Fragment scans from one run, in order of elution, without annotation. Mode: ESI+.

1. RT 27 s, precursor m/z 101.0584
59.066; 1.000 / 101.058; 0.366

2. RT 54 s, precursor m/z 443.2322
59.060; 0.042 / 265.247; 0.084 / 318.900; 0.084 / 382.956; 0.042 / 443.235; 1.000

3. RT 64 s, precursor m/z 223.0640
149.021; 0.268 / 177.051; 0.131 / 207.026; 0.601 / 207.030; 1.000 / 207.035; 0.935 / 207.043; 0.203

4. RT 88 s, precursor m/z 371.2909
59.063; 0.152 / 129.049; 0.152 / 259.193; 0.152 / 326.927; 0.152 / 355.065; 0.152 / 371.289; 1.000

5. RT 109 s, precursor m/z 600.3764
540.651; 0.070 / 542.285; 0.103 / 542.304; 0.345 / 542.311; 0.724 / 542.321; 0.900 / 542.331; 1.000 / 542.341; 0.482 / 542.347; 0.206 / 600.384; 0.508

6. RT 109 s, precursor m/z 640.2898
104.104; 0.039 / 214.089; 0.039 / 546.016; 0.039 / 552.934; 0.039 / 555.765; 0.039 / 577.576; 0.039 / 580.261; 0.078 / 640.281; 0.599 / 640.288; 0.599 / 640.295; 1.000

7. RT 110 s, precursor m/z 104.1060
59.049; 0.054 / 60.078; 0.109 / 60.086; 0.109 / 62.049; 0.054 / 62.059; 0.054 / 76.081; 0.054 / 104.104; 0.500 / 104.109; 1.000

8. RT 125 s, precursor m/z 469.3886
367.363; 0.098 / 415.337; 0.098 / 415.352; 0.152 / 415.360; 0.152 / 433.364; 0.201 / 433.370; 0.348 / 451.383; 0.152 / 469.387; 1.000 / 469.393; 0.451

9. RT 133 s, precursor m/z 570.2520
570.247; 0.260 / 570.253; 0.524 / 570.260; 0.374 / 570.267; 0.337 / 570.324; 0.579 / 570.331; 1.000 / 570.341; 0.930 / 570.355; 0.981 / 570.361; 0.820 / 570.372; 0.542 / 570.449; 0.714 / 570.459; 0.546 / 570.473; 0.597 / 570.486; 0.209

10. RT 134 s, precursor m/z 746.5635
87.042; 0.051 / 353.225; 0.051 / 640.312; 0.051 / 640.759; 0.051 / 643.272; 0.051 / 653.854; 0.051 / 655.213; 0.051 / 658.483; 0.051 / 658.871; 0.051 / 663.219; 0.051 / 746.553; 1.000 / 746.560; 0.902 / 746.572; 0.687

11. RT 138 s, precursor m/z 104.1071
58.066; 0.039 / 58.071; 0.039 / 58.977; 0.039 / 60.050; 0.039 / 60.078; 0.039 / 60.083; 0.120 / 60.087; 0.039 / 61.049; 0.039 / 62.054; 0.039 / 72.082; 0.039 / 86.063; 0.039 / 87.049; 0.039 / 104.105; 1.000 / 104.109; 0.601

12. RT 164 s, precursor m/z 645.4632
199.141; 0.041 / 583.765; 0.081 / 636.949; 0.081 / 637.463; 0.081 / 645.457; 0.708 / 645.468; 1.000

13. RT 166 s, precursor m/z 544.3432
59.059; 0.029 / 59.064; 0.058 / 60.066; 0.029 / 171.144; 0.014 / 184.074; 0.014 / 205.829; 0.014 / 544.339; 1.000

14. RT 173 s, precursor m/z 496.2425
104.108; 0.425 / 184.073; 1.000 / 478.329; 0.799

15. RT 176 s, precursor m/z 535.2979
104.116; 0.025 / 535.292; 1.000 / 535.305; 0.604

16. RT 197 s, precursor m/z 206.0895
146.912; 0.223 / 146.919; 0.277 / 149.019; 0.168 / 149.026; 0.332 / 150.021; 0.500 / 150.025; 1.000 / 150.028; 0.609 / 206.086; 0.109 / 206.090; 0.168

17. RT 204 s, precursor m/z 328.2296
279.221; 0.064 / 311.255; 0.163 / 311.265; 0.131 / 328.226; 1.000 / 328.234; 0.665

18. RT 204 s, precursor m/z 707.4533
401.172; 0.065 / 586.258; 0.065 / 587.487; 0.065 / 625.185; 0.065 / 646.425; 0.065 / 647.294; 0.065 / 647.380; 0.065 / 647.474; 0.065 / 647.539; 0.065 / 649.410; 0.065 / 663.422; 0.065 / 666.410; 0.065 / 707.454; 1.000 / 707.461; 1.000

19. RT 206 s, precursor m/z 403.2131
321.195; 0.041 / 321.200; 0.084 / 321.207; 0.064 / 321.212; 0.105 / 362.201; 0.041 / 362.223; 0.041 / 403.216; 1.000

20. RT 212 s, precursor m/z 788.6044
397.258; 0.032 / 786.161; 0.063 / 788.599; 0.911 / 788.607; 0.899 / 788.615; 1.000

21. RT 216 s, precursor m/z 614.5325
263.238; 0.200 / 281.247; 0.400 / 281.256; 0.361 / 299.254; 0.278 / 317.257; 0.561 / 317.267; 1.000 / 597.493; 0.239 / 614.532; 0.561 / 614.539; 0.600

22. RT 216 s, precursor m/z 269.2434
95.086; 0.488 / 107.088; 0.488 / 133.101; 0.488 / 159.116; 0.756 / 189.168; 0.756 / 213.158; 0.244 / 213.160; 0.244 / 213.162; 0.756 / 213.164; 0.244 / 213.166; 0.244 / 219.140; 0.244 / 224.972; 0.244 / 269.241; 1.000 / 269.246; 0.756

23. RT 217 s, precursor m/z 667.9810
156.150; 0.044 / 667.977; 1.000 / 667.984; 0.636

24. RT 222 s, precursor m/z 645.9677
602.292; 0.040 / 636.959; 0.040 / 637.451; 0.040 / 637.937; 0.040 / 645.959; 1.000 / 645.966; 0.853 / 645.977; 0.591

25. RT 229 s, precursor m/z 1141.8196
444.294; 0.048 / 573.355; 0.048 / 1040.713; 0.048 / 1053.780; 0.048 / 1111.519; 0.100 / 1141.804; 0.856 / 1141.818; 0.598 / 1141.828; 1.000

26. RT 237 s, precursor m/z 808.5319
546.325; 0.116 / 546.338; 0.461 / 546.348; 0.344 / 547.352; 0.154 / 808.528; 0.805 / 808.544; 1.000

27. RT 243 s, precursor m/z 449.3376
59.058; 0.085 / 59.062; 0.217 / 59.066; 0.217 / 449.336; 1.000 / 449.342; 0.651

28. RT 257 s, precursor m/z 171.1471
56.012; 0.024 / 72.045; 0.048 / 72.051; 0.048 / 89.072; 0.097 / 129.074; 0.048 / 129.103; 0.048 / 171.146; 1.000

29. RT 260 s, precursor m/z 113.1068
56.057; 0.048 / 58.069; 0.048 / 69.033; 0.048 / 69.039; 0.095 / 69.044; 0.048 / 84.081; 0.048 / 84.089; 0.048 / 85.064; 0.048 / 95.084; 0.048 / 96.045; 0.048 / 97.076; 0.048 / 113.105; 0.795 / 113.109; 1.000

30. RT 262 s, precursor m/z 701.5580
684.525; 0.040 / 701.548; 0.642 / 701.556; 1.000 / 701.563; 0.518

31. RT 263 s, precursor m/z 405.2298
59.063; 0.089 / 323.219; 0.455 / 323.229; 0.455 / 364.245; 0.366 / 364.256; 0.277 / 388.183; 0.179 / 405.227; 1.000 / 405.233; 1.000

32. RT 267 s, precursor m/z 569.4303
477.356; 0.072 / 552.439; 0.072 / 569.428; 1.000 / 569.438; 0.742

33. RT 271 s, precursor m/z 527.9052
89.061; 0.054 / 483.906; 0.109 / 519.381; 0.277 / 519.394; 0.277 / 519.403; 0.223 / 519.883; 0.168 / 527.900; 1.000 / 527.907; 0.832

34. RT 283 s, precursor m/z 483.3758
466.353; 0.069 / 474.858; 0.462 / 474.867; 0.247 / 474.877; 0.177 / 475.357; 0.069 / 475.366; 0.177 / 475.379; 0.142 / 483.372; 0.531 / 483.378; 1.000

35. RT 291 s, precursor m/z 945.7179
369.340; 0.060 / 514.899; 0.060 / 615.905; 0.060 / 823.741; 0.060 / 832.291; 0.060 / 850.203; 0.060 / 853.118; 0.060 / 858.425; 0.060 / 863.836; 0.060 / 881.801; 0.060 / 882.032; 0.060 / 883.816; 0.121 / 945.711; 1.000 / 945.724; 0.741

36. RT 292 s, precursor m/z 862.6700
380.353; 0.036 / 396.272; 0.036 / 773.400; 0.036 / 774.733; 0.036 / 774.792; 0.036 / 780.920; 0.036 / 800.546; 0.036 / 862.662; 0.407 / 862.674; 1.000

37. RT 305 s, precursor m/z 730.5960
290.238; 0.049 / 371.189; 0.049 / 609.040; 0.049 / 626.808; 0.049 / 639.111; 0.049 / 642.845; 0.049 / 646.490; 0.049 / 657.312; 0.049 / 662.997; 0.049 / 668.896; 0.098 / 668.955; 0.098 / 670.212; 0.049 / 730.594; 0.804 / 730.602; 1.000

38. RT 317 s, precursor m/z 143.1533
59.068; 0.078 / 83.001; 0.122 / 84.080; 0.161 / 84.082; 0.161 / 101.008; 0.122 / 101.103; 0.078 / 101.108; 0.200 / 143.152; 0.561 / 143.155; 1.000

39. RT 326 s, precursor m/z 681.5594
672.966; 0.244 / 681.559; 1.000

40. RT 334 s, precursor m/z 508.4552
118.129; 0.035 / 491.410; 0.145 / 491.420; 0.326 / 491.432; 0.542 / 491.438; 0.362 / 491.445; 0.252 / 491.454; 0.181 / 508.453; 1.000 / 508.463; 0.812

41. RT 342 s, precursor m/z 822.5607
184.074; 0.040 / 804.511; 0.080 / 804.531; 0.165 / 804.555; 0.245 / 804.563; 0.245 / 804.579; 0.125 / 804.591; 0.205 / 822.549; 0.952 / 822.565; 1.000

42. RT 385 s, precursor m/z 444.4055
185.111; 0.249 / 185.118; 0.416 / 185.122; 0.249 / 203.134; 0.127 / 297.241; 0.167 / 315.241; 0.127 / 315.257; 0.208 / 427.361; 0.335 / 427.376; 1.000 / 427.382; 0.792 / 427.388; 0.625 / 427.399; 0.208 / 444.402; 0.583 / 444.410; 0.335

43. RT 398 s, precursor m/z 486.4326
59.059; 0.109 / 59.063; 0.168 / 59.068; 0.168 / 60.069; 0.054 / 299.159; 0.054 / 302.993; 0.054 / 322.878; 0.054 / 336.697; 0.054 / 339.026; 0.054 / 380.954; 0.054 / 381.246; 0.054 / 382.276; 0.054 / 486.427; 0.446 / 486.434; 1.000

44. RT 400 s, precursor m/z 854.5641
184.072; 0.054 / 732.795; 0.054 / 761.870; 0.054 / 763.392; 0.054 / 772.252; 0.054 / 780.823; 0.054 / 792.863; 0.054 / 854.558; 1.000 / 854.570; 0.620

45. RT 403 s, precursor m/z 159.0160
58.074; 0.075 / 98.919; 0.075 / 98.972; 0.668 / 98.975; 1.000 / 98.979; 0.636

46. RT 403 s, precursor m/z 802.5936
784.559; 0.115 / 784.567; 0.189 / 784.575; 0.189 / 784.586; 0.263 / 784.598; 0.152 / 784.614; 0.152 / 802.585; 0.611 / 802.597; 1.000 / 802.605; 0.426

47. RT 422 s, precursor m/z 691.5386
184.066; 0.056 / 413.270; 0.028 / 418.280; 0.028 / 486.951; 0.028 / 691.533; 0.641 / 691.540; 1.000

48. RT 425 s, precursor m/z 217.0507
60.044; 0.065 / 98.972; 0.131 / 111.115; 0.203 / 129.129; 0.131 / 155.070; 0.131 / 158.007; 0.536 / 158.011; 1.000 / 158.018; 0.333 / 199.164; 0.131 / 217.051; 0.464

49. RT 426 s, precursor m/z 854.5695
417.292; 0.044 / 854.558; 0.458 / 854.567; 1.000 / 854.579; 0.502

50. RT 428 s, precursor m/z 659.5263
497.382; 0.139 / 498.369; 0.285 / 498.384; 0.570 / 498.406; 0.285 / 642.501; 0.215 / 642.508; 0.285 / 659.520; 1.000 / 659.531; 0.993

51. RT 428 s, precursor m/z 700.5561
59.053; 0.057 / 700.553; 1.000 / 700.560; 0.994

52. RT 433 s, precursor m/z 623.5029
161.134; 0.048 / 623.498; 0.899 / 623.505; 1.000

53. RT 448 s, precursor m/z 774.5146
774.448; 0.120 / 774.468; 0.202 / 774.487; 0.562 / 774.495; 0.604 / 774.503; 0.647 / 774.511; 0.682 / 774.523; 1.000 / 774.534; 0.644 / 774.542; 0.520 / 774.582; 0.120 / 774.605; 0.078 / 774.617; 0.159 / 774.633; 0.078 / 774.998; 0.078

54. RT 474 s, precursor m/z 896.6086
184.070; 0.076 / 896.603; 0.931 / 896.616; 1.000

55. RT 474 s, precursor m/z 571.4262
89.067; 0.044 / 562.898; 0.089 / 562.921; 0.181 / 571.431; 1.000

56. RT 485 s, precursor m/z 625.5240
109.105; 0.044 / 173.131; 0.044 / 341.309; 0.044 / 348.026; 0.044 / 415.251; 0.044 / 463.388; 0.044 / 467.204; 0.044 / 501.891; 0.044 / 555.830; 0.044 / 565.835; 0.044 / 567.432; 0.044 / 625.521; 0.863 / 625.528; 1.000

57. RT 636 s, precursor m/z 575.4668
59.061; 0.043 / 59.066; 0.085 / 60.069; 0.043 / 279.153; 0.043 / 280.164; 0.085 / 292.928; 0.043 / 367.192; 0.043 / 516.322; 0.043 / 516.406; 0.043 / 517.334; 0.043 / 531.405; 0.043 / 575.460; 0.608 / 575.467; 1.000

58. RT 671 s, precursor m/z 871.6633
812.613; 0.102 / 813.588; 0.397 / 813.600; 0.420 / 813.612; 0.528 / 813.641; 0.190 / 871.654; 1.000 / 871.663; 0.843 / 871.675; 0.795

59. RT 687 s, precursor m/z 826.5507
768.550; 0.104 / 768.578; 0.138 / 768.597; 0.138 / 786.586; 0.067 / 808.572; 0.104 / 826.545; 0.916 / 826.561; 1.000

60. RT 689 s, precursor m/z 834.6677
776.600; 0.729 / 776.608; 0.865 / 776.616; 1.000 / 776.628; 0.600 / 834.659; 0.806 / 834.680; 0.832

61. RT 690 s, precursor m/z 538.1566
149.061; 0.028 / 281.050; 0.056 / 282.058; 0.056 / 283.039; 0.056 / 283.051; 0.086 / 505.114; 0.056 / 521.119; 0.086 / 521.144; 0.086 / 538.150; 1.000

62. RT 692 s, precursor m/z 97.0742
56.048; 0.027 / 56.057; 0.056 / 56.061; 0.027 / 68.056; 0.027 / 70.068; 0.027 / 97.073; 0.480 / 97.076; 1.000

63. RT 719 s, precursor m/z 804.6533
746.579; 0.695 / 746.599; 1.000 / 746.606; 0.704 / 746.614; 0.749 / 746.633; 0.247 / 804.648; 0.825 / 804.656; 0.778 / 804.664; 0.744

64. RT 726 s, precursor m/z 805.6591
747.570; 0.407 / 747.582; 0.613 / 747.594; 0.704 / 747.617; 0.700 / 747.625; 0.613 / 805.657; 0.708 / 805.665; 1.000

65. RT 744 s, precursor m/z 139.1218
80.018; 0.054 / 83.050; 0.054 / 96.084; 0.054 / 97.070; 0.054 / 97.073; 0.109 / 97.076; 0.168 / 97.078; 0.168 / 97.990; 0.054 / 97.997; 0.054 / 121.030; 0.054 / 122.099; 0.054 / 139.118; 0.886 / 139.125; 1.000

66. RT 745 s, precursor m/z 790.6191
752.547; 0.436 / 790.617; 1.000 / 790.625; 0.873

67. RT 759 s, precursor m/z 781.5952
363.307; 0.065 / 640.558; 0.129 / 772.582; 0.129 / 781.593; 1.000 / 781.601; 0.929

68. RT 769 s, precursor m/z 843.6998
785.608; 0.172 / 785.628; 1.000 / 785.644; 0.791 / 785.656; 0.917 / 785.668; 0.824 / 785.700; 0.130 / 843.690; 0.657 / 843.710; 0.745

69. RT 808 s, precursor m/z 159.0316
54.989; 0.092 / 56.968; 0.062 / 83.058; 0.062 / 98.975; 1.000 / 98.978; 0.786 / 99.975; 0.060 / 99.983; 0.060 / 159.028; 0.182 / 159.032; 0.211

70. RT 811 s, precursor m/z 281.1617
149.021; 0.211 / 149.026; 0.474 / 150.025; 0.263 / 150.028; 0.474 / 151.021; 0.211 / 151.027; 0.474 / 206.086; 0.160 / 207.090; 0.263 / 281.163; 1.000

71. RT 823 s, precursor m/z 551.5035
59.069; 0.046 / 551.504; 1.000

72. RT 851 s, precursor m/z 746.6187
59.067; 0.051 / 605.587; 0.101 / 605.601; 0.157 / 746.622; 1.000

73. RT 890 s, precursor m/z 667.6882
59.069; 0.130 / 59.073; 0.130 / 632.535; 0.130 / 649.645; 0.130 / 667.688; 0.733 / 667.695; 1.000

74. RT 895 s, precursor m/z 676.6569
640.656; 0.131 / 658.614; 0.131 / 658.625; 0.479 / 658.640; 1.000 / 658.651; 0.606 / 658.662; 0.483 / 658.680; 0.131 / 676.648; 0.890 / 676.663; 0.848

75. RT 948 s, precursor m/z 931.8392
931.679; 0.085 / 931.709; 0.085 / 931.718; 0.085 / 931.744; 0.148 / 931.753; 0.171 / 931.761; 0.127 / 931.774; 0.198 / 931.809; 0.542 / 931.817; 1.000 / 931.830; 0.731 / 931.843; 0.969 / 931.852; 0.712 / 931.873; 0.452 / 931.882; 0.290

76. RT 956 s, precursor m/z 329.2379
98.982; 0.277 / 174.988; 0.223 / 174.993; 0.277 / 176.988; 0.277 / 250.991; 0.223 / 251.000; 0.277 / 252.992; 0.386 / 252.996; 0.446 / 329.233; 0.500 / 329.241; 1.000

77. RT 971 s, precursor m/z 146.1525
58.067; 0.078 / 58.072; 0.078 / 86.090; 0.078 / 86.097; 0.078 / 100.107; 0.122 / 100.113; 0.078 / 100.116; 0.078 / 100.117; 0.078 / 104.110; 0.078 / 146.149; 0.278 / 146.151; 1.000 / 146.152; 0.639 / 146.154; 0.482 / 146.156; 0.921

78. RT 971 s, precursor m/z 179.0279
120.971; 0.111 / 120.976; 0.165 / 120.979; 0.165 / 120.982; 0.222 / 120.985; 0.138 / 120.988; 0.111 / 137.997; 0.111 / 138.001; 0.333 / 161.062; 0.054 / 162.003; 0.111 / 162.007; 0.138 / 179.029; 1.000

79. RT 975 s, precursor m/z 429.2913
59.068; 0.304 / 117.111; 0.196 / 429.287; 1.000 / 429.296; 0.500

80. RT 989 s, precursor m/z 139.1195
74.071; 0.039 / 80.948; 0.078 / 81.070; 0.039 / 82.057; 0.039 / 82.934; 0.039 / 83.045; 0.039 / 83.062; 0.039 / 93.070; 0.039 / 96.063; 0.039 / 97.066; 0.039 / 97.076; 0.122 / 97.078; 0.078 / 98.092; 0.039 / 139.123; 1.000

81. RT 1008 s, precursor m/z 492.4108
102.125; 0.523 / 102.127; 1.000 / 102.132; 0.383 / 102.135; 0.336 / 434.144; 0.093 / 434.265; 0.140 / 483.848; 0.093 / 492.404; 0.617 / 492.410; 0.664

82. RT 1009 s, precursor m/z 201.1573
84.082; 0.109 / 98.971; 0.109 / 124.022; 0.109 / 141.067; 0.109 / 142.027; 0.109 / 142.030; 0.283 / 142.037; 0.663 / 142.042; 0.391 / 159.111; 0.109 / 159.971; 0.163 / 169.088; 0.109 / 201.157; 1.000 / 201.161; 0.446

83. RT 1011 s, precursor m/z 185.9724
125.957; 0.117 / 143.958; 0.203 / 143.961; 0.242 / 167.961; 0.320 / 167.965; 0.359 / 185.971; 0.602 / 185.975; 1.000

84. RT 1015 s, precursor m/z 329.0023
98.982; 0.207 / 174.986; 0.166 / 174.992; 0.288 / 176.986; 0.166 / 176.991; 0.207 / 251.005; 0.166 / 252.989; 0.166 / 252.994; 0.247 / 329.003; 1.000

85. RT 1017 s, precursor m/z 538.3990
505.098; 0.170 / 521.128; 0.129 / 521.151; 0.212 / 538.392; 0.867 / 538.402; 1.000

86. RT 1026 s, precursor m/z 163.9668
62.986; 0.049 / 78.953; 0.098 / 119.979; 0.152 / 122.935; 0.152 / 122.946; 0.098 / 122.971; 0.098 / 135.102; 0.098 / 145.958; 0.098 / 150.943; 0.098 / 163.966; 0.549 / 163.970; 1.000

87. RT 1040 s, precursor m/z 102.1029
58.070; 0.234 / 60.046; 0.759 / 60.050; 0.710 / 60.085; 1.000 / 74.098; 0.415

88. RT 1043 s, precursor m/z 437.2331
181.020; 0.102 / 181.026; 0.158 / 377.128; 0.209 / 377.207; 0.102 / 379.189; 0.102 / 437.229; 1.000 / 437.238; 0.679

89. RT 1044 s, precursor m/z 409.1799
351.178; 0.149 / 392.302; 0.149 / 409.178; 1.000

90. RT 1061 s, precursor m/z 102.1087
58.066; 0.182 / 60.048; 1.000 / 60.083; 0.938 / 72.082; 0.112 / 74.097; 0.463

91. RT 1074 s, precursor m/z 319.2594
55.062; 0.054 / 72.081; 0.054 / 218.087; 0.109 / 258.991; 0.054 / 319.258; 1.000

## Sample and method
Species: Homo sapiens
Preparation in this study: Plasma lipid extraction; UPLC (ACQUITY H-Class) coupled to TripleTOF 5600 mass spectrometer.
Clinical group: cervical intraepithelial neoplasia grade 1
Material: plasma
Project: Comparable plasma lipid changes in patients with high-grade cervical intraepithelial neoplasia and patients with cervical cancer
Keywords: Cervical cancer, Lipid metabolism
Accession: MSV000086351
